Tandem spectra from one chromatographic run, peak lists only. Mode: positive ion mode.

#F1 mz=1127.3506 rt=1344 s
large [over 20%] at m/z 966.1979 1040.1141.
small [up to 20%] at m/z 286.1003 329.2324 355.1266 402.1663 407.2785 534.9614 637.1863 655.7421 672.2803 673.5775 683.8725 744.2415 756.9224 757.6653 804.1081 818.0714 832.1882 860.6143 905.2054 946.6693 952.4107 955.8350 964.8492 969.0975 969.9166 975.6492 1027.8496 1043.2170 1046.8461 1069.7739 1078.1071 1092.4713 1110.3549 1111.5896.

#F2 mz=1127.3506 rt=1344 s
large [over 20%] at m/z 965.0663 1039.1378.
small [up to 20%] at m/z 295.0275 403.2121 479.1950 535.0454 626.9645 669.0590 696.3632 728.0646 757.3291 761.6514 767.4769 813.4637 831.2441 877.1006 891.0115 901.3809 905.2807 906.4938 912.0413 914.1340 940.7189 951.0875 959.6697 969.6263 973.8913 996.8271 1037.2867 1066.5636 1069.0696 1070.3475 1083.5543 1108.7275 1109.8635 1118.6320.

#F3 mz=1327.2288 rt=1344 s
large [over 20%] at m/z 1115.2062 1189.2509 1203.0723 1221.1647 1277.2407 1293.1648.
small [up to 20%] at m/z 490.4315 729.0222 745.1096 878.3797 999.0349 1013.1940 1017.8511 1027.3026 1100.2062 1101.1337 1114.1664 1130.0323 1131.2241 1175.3588 1186.9952 1188.1145 1200.8104 1202.2742 1205.1312 1219.6637 1239.1588 1263.2288 1265.0859 1275.9449 1277.9026 1281.9374 1292.2670 1295.1034 1310.6960 1311.4329.

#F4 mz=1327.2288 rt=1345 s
large [over 20%] at m/z 1100.0504 1114.1193 1130.2106 1187.4677 1188.1548 1202.3867 1204.1740 1220.2434 1276.2430 1291.6816 1292.3645.
small [up to 20%] at m/z 594.9095 758.0995 929.2861 966.0932 997.9650 1025.1012 1026.1011 1040.4731 1070.1772 1113.3071 1173.9818 1201.7345 1219.4578 1238.1896 1239.0049 1242.0242 1245.1047 1262.2186 1272.0361 1275.6185 1278.1075 1294.3820 1298.9274 1309.2196 1310.2393.

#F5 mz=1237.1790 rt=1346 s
large [over 20%] at m/z 1101.1315 1115.1044 1188.9778 1203.0444 1205.2179 1221.1144.
small [up to 20%] at m/z 893.2582 967.0475 1013.0616 1027.1063 1100.1292 1114.2618 1117.2388 1130.9084 1204.3849 1219.9143 1222.6101.

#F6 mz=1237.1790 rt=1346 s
large [over 20%] at m/z 1100.0925 1114.3783 1188.1714 1202.1752 1204.2213 1220.1974.
small [up to 20%] at m/z 1011.2341 1012.1838 1026.2778 1113.7026 1115.4252 1116.3274 1129.5060 1130.2146 1179.2002 1188.8248 1203.1183 1218.9562 1220.8440.

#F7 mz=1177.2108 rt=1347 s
large [over 20%] at m/z 1041.2012 1129.2375 1143.2335 1145.1116 1161.2953.
small [up to 20%] at m/z 907.3626 953.1511 966.1282 967.2593 1039.3916 1040.1425 1054.3046 1055.2728 1070.7529 1071.4142 1128.5370 1141.9861 1160.1927.

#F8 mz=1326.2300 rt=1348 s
large [over 20%] at m/z 1099.0839 1113.2550 1187.1250 1201.2999 1203.1973 1219.2892 1274.6323 1275.3258 1291.0917.
small [up to 20%] at m/z 831.1879 863.2860 877.0191 951.1809 965.1781 1011.1455 1024.4451 1025.4194 1069.1062 1085.1350 1115.3842 1117.6063 1129.0167 1164.2996 1173.1066 1200.6757 1217.9971 1238.0197 1238.6919 1261.2094 1291.7756 1292.9221 1307.9910 1309.2340.

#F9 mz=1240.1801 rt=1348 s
large [over 20%] at m/z 1103.0942 1117.2385 1191.2079 1205.1422 1207.2019 1223.0961.
small [up to 20%] at m/z 1014.0156 1015.3979 1028.1715 1029.0601 1101.2285 1102.2476 1116.3002 1119.2108 1131.5586 1132.4152 1133.1659 1189.4185 1190.1906 1206.4824 1222.0778 1224.0249.

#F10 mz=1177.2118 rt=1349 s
large [over 20%] at m/z 1040.2034 1128.2738 1142.1154 1160.1422.
small [up to 20%] at m/z 877.7904 951.1982 952.0338 965.3564 966.1765 1039.2761 1053.5096 1054.3501 1070.1749 1089.0297 1127.5355 1144.0258 1158.9128 1161.1241.

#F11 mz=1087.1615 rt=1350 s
large [over 20%] at m/z 1055.1710 1071.0631.
small [up to 20%] at m/z 967.1701 1054.5233 1055.9137 1072.0740.

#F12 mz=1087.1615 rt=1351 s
large [over 20%] at m/z 1054.2109 1070.0804.
small [up to 20%] at m/z 966.1187 1052.4298 1053.5046 1071.2827.

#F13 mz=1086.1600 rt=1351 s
large [over 20%] at m/z 1053.0897 1069.1261.
small [up to 20%] at m/z 965.0647 1053.8361 1068.1395 1070.2638.

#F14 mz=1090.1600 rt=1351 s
large [over 20%] at m/z 1057.1677 1073.0873.
small [up to 20%] at m/z 968.1035 969.0561 1056.3625 1071.9883.

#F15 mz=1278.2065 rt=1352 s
large [over 20%] at m/z 1102.7338 1117.2083 1166.7042 1191.1992 1219.5004 1261.1838.
small [up to 20%] at m/z 355.1971 488.5150 489.2900 697.4327 742.7596 794.6661 940.2396 979.4445 1006.2426 1019.2369 1029.2085 1044.4177 1057.0720 1115.0542 1116.0177 1140.9833 1151.5432 1165.7057 1175.9491 1189.4343 1207.2188 1233.9297 1235.8292 1240.8534 1241.7087 1263.2020 1266.2206.

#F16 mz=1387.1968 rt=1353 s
large [over 20%] at m/z 1191.3126 1248.5098 1249.2286 1263.1459 1265.2322 1281.2062 1336.5315 1337.1818 1353.3453.
small [up to 20%] at m/z 999.2817 1026.1956 1027.1384 1071.8141 1087.1707 1115.1339 1159.0939 1160.3585 1161.1230 1174.3461 1175.2598 1177.4552 1190.3156 1235.0607 1247.3643 1250.0983 1264.3496 1279.1895 1280.1632 1323.0350 1337.8894 1339.2899 1352.7233 1354.2732 1355.3811 1371.3248 1387.2118.

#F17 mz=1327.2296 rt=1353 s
large [over 20%] at m/z 1115.2465 1189.3091 1205.4286 1221.2288 1277.3223 1293.2922.
small [up to 20%] at m/z 720.6610 905.5988 924.1741 1013.3589 1025.2446 1026.8788 1043.2399 1057.4374 1085.2391 1086.5380 1087.3168 1100.1764 1101.3335 1113.5933 1114.5889 1131.3663 1167.1508 1174.4623 1175.3318 1188.3492 1202.7356 1203.3599 1204.6770 1220.4498 1222.1149 1263.1844 1265.2632 1276.0430 1278.3027 1310.3157.

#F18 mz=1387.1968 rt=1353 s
large [over 20%] at m/z 1190.0040 1248.2432 1264.1696 1336.0833 1352.1107.
small [up to 20%] at m/z 744.1044 1072.0656 1159.0057 1160.2777 1174.2317 1192.1234 1234.0945 1247.2415 1261.5781 1262.4482 1263.2469 1280.3098 1281.2728 1321.9944 1350.7510 1353.2416 1354.3561.

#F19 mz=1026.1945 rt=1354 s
large [over 20%] at m/z 149.0453 221.0851 400.9853 460.9524 534.9713 594.9388 654.9069 728.9254 742.9762.
small [up to 20%] at m/z 147.0660 167.0557 207.0336 225.0438 239.0952 267.0018 281.0518 285.0110 299.0623 326.9661 341.0187 344.9772 355.0700 359.0294 399.0106 415.0336 418.9982 475.0059 478.9672 608.9924 640.8497 668.9575 712.8892 817.0005 848.8564 849.8607 937.9136.

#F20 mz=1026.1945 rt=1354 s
large [over 20%] at m/z 993.0977.
small [up to 20%] at m/z 905.1255 1008.1560 1009.1240.

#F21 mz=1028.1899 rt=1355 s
large [over 20%] at m/z 149.0452 221.0849 225.0440 460.9530 594.9401 596.9381 656.9053 728.9189 729.9246 730.9229 744.9716.
small [up to 20%] at m/z 110.1181 147.0663 150.0447 151.0417 167.0548 222.0852 239.0962 281.0511 299.0631 341.0215 359.0281 400.9837 402.9826 461.9527 462.9490 534.9752 535.9750 536.9686 595.9388 608.9994 655.9071 669.9637 670.9613 743.9743 818.9914.

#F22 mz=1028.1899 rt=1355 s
large [over 20%] at m/z 995.1878.
small [up to 20%] at m/z 906.4850 907.2377 993.7964 1011.1450.

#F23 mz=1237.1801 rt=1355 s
large [over 20%] at m/z 1101.2506 1115.2108 1187.8663 1189.0223 1203.3865 1205.1259 1220.8646.
small [up to 20%] at m/z 471.1905 607.5799 610.0273 814.1128 878.9313 928.6232 933.6944 966.2597 982.2827 1002.0715 1026.0452 1027.1570 1041.1115 1114.1893 1122.7808 1131.3201 1149.8333 1178.9913 1180.0607 1189.6754 1221.8058.

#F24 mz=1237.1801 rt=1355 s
large [over 20%] at m/z 1100.1617 1114.2266 1187.1700 1188.2190 1202.0801 1202.9539 1204.1833 1218.9034 1220.1508 1237.1952.
small [up to 20%] at m/z 476.1750 676.8610 818.7951 832.3029 892.0214 892.7461 941.1203 1008.6144 1010.9564 1012.9548 1026.4517 1039.1759 1040.4706 1098.7175 1125.3749 1130.1808 1199.9059 1200.6941 1220.8921 1222.1267.

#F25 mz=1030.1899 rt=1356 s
large [over 20%] at m/z 997.1638 1013.1446.
small [up to 20%] at m/z 908.3293 909.2266 997.7887.

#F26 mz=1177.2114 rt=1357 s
large [over 20%] at m/z 1041.1864 1055.1553 1129.2791 1142.6429 1143.3055 1145.1879 1160.6875 1161.3705.
small [up to 20%] at m/z 953.1558 967.2835 1039.5164 1040.3627 1071.2800 1128.3888 1141.0223 1145.9229 1159.3429.

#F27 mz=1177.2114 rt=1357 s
large [over 20%] at m/z 1040.2405 1128.2382 1141.6226 1142.3204 1160.1846.
small [up to 20%] at m/z 877.9951 952.2523 965.4385 966.2589 1039.1067 1053.2585 1054.2947 1070.4716 1126.9398 1143.3185 1144.3690 1158.7866.

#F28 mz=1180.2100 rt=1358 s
large [over 20%] at m/z 1043.1790 1131.2944 1145.1440 1163.2003.
small [up to 20%] at m/z 953.1400 955.2491 967.2021 968.1633 969.1534 1042.3177 1056.5100 1057.3057 1072.9534 1129.3286 1130.6106 1143.5787 1146.2100 1147.3121 1162.0919.

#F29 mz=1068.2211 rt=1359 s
large [over 20%] at m/z 942.3162 980.3848 981.3757 1053.3059.
small [up to 20%] at m/z 223.0836 383.3417 415.0325 529.4431 538.7784 633.6967 668.7336 671.1398 695.3575 725.7306 757.2751 793.3589 839.8239 876.8208 877.8762 881.0775 891.2971 902.2169 905.1003 907.1527 965.1541 984.6024 1006.3682 1009.0931 1009.7944 1011.7567 1017.2690 1024.8296 1027.6373 1039.1106 1050.2483 1051.7914.

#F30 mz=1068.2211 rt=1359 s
large [over 20%] at m/z 410.3538 631.9327 743.7711 805.8642 871.4663 892.1915 906.4556 924.0355 926.6326 979.4335 980.3533 1009.0168 1023.9155 1030.4139 1032.0580 1038.8671 1050.0458 1051.1227.
small [up to 20%] at m/z 326.2583 347.3365 401.4398 557.1000 652.4618 722.5252 757.8127 795.6129 818.0274 824.9376 832.2228 845.5171 894.5259 903.4154 954.6169 983.0453 991.7053 1057.7881.

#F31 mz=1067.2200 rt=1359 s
large [over 20%] at m/z 905.3871 979.2762 1007.9583 1049.2090.
small [up to 20%] at m/z 277.3146 353.2376 417.1403 481.5089 492.3469 497.2995 499.1627 533.4577 555.5515 625.5145 676.5651 697.2496 719.8962 720.7273 753.6012 779.3924 786.6141 844.3007 891.2192 901.4651 924.7805 936.8129 938.1000 952.8732 968.8781 982.9323 1001.6855 1005.1435 1023.6735 1030.7380 1031.7090 1049.8695.

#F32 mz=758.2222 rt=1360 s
large [over 20%] at m/z 149.0455 221.0854 225.0439 281.0522 299.0629 341.0194 355.0716 359.0298 415.0384.
small [up to 20%] at m/z 147.0663 150.0444 167.0560 207.0333 209.0126 222.0857 223.0643 226.0437 239.0959 267.0002 282.0526 285.0106 295.1042 300.0634 324.9874 326.9672 342.0196 344.9779 345.9785 356.0722 360.0302 400.9867 416.0389 429.0905 430.0915 475.0052 503.1104.

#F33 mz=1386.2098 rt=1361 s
large [over 20%] at m/z 1233.1313 1247.0869 1261.1763 1262.1672 1263.2681 1279.1859 1335.0974 1351.1624.
small [up to 20%] at m/z 576.5353 729.4215 965.3468 1043.9159 1085.0469 1145.4719 1159.1555 1173.0986 1175.1396 1188.1810 1189.2971 1277.2781 1278.0770 1279.8364 1281.2019 1283.9667 1300.7518 1321.0190 1321.8702 1327.9803 1333.0758 1335.8020 1336.9884 1349.2800 1350.3809 1351.8595 1367.6321 1369.3643.

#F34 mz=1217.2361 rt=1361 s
large [over 20%] at m/z 251.2599 267.1015 554.4734 564.3051 584.6602 738.8567 754.3120 1030.1028 1075.9360 1084.2183 1106.0177 1108.7681 1114.1407 1129.9733 1130.6034 1133.9415 1145.6960 1158.4890 1161.4564 1183.2637 1200.3300.
small [up to 20%] at m/z 295.0963 377.4580 474.9008 522.3481 728.0358 894.2780 951.4552 980.8401 986.3966 993.4299 1126.8167 1128.5233 1133.3202 1165.9762 1202.6158.

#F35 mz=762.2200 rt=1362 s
large [over 20%] at m/z 149.0454 150.0440 151.0420 221.0850 223.0813 225.0438 227.0405 281.0518 282.0527 283.0490 284.0497 299.0627 300.0632 301.0598 341.0175 342.0188 343.0169 344.0182 355.0721 356.0723 357.0688 359.0311 360.0295 361.0276 362.0271 417.0363 418.0355 419.0349.
small [up to 20%] at m/z 147.0663 222.0855 239.0957 302.0620 345.0155 358.0696 363.0239 416.0393.

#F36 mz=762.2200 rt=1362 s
large [over 20%] at m/z 281.0773 282.0556 283.0789 284.0650 301.0435 430.1427 431.1196 432.1108 433.1385 504.1685 505.1793 506.1618 507.1487.
small [up to 20%] at m/z 221.1445 223.0771 267.0635 285.0493 298.9954 300.0748 302.1125 341.0835 342.0415 343.0168 344.0075 345.1077 355.0844 356.0875 357.1336 358.0942 359.0976 417.1619 418.1545 429.1414 503.1432 744.3796 745.2961.

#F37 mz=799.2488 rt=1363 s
large [over 20%] at m/z 209.0678 367.3762 391.2308 442.2491 512.4500 525.3950 561.7026 563.4357 569.3381 570.5743 633.3325 637.1661 641.3421 642.2511 666.6840 719.7972 737.2139 755.1054 755.7676 761.4852 763.0497 763.7938 781.7502 782.9903 785.0039.
small [up to 20%] at m/z 237.2431 271.2540 277.0069 319.2932 443.3947 489.6647 550.4428 638.2560 667.5435 770.6824 783.8376.

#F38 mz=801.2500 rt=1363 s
large [over 20%] at m/z 293.2715 297.3714 323.2917 349.2588 426.1755 430.2755 442.1680 445.1514 462.3962 482.2292 494.0884 508.8323 522.4179 525.3745 539.6302 545.6342 547.7164 551.5078 584.7860 633.4855 638.1757 643.6766 660.5122 663.6049 677.2924 685.6852 694.6345 696.4399 712.3008 729.6348 741.3649 742.8669 765.7142 769.6675 783.6840 785.4411.

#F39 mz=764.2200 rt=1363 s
large [over 20%] at m/z 147.0663 149.0455 150.0444 151.0422 221.0854 222.0858 223.0818 225.0442 227.0404 281.0523 282.0527 283.0495 284.0502 285.0466 299.0629 300.0636 301.0601 302.0607 303.0576 343.0170 344.0173 345.0146 357.0699 358.0696 359.0668 361.0281 362.0280 363.0256 417.0365 418.0364 419.0346 420.0347.
small [up to 20%] at m/z 287.0079 342.0191 346.9762 360.0325.

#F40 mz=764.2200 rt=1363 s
large [over 20%] at m/z 281.0923 282.0919 283.0679 284.0869 285.0759 301.0608 431.1577 432.1473 433.1326 434.0914 505.1987 506.1568 507.1469 508.1440 509.1102.
small [up to 20%] at m/z 286.0429 299.0925 300.0808 302.0770 303.0761 342.0726 343.0371 344.0610 345.0500 356.0858 357.1055 358.0871 359.0817 417.0764 418.0912 419.0651 429.1808 430.1542 435.1115 504.1707 746.2617.

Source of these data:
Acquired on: LTQ Velos ETD
Study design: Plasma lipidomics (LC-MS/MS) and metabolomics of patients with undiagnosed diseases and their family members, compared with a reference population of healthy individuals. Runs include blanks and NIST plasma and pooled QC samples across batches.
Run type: blank
Method: LC-MS/MS lipidomics, positive mode
Project: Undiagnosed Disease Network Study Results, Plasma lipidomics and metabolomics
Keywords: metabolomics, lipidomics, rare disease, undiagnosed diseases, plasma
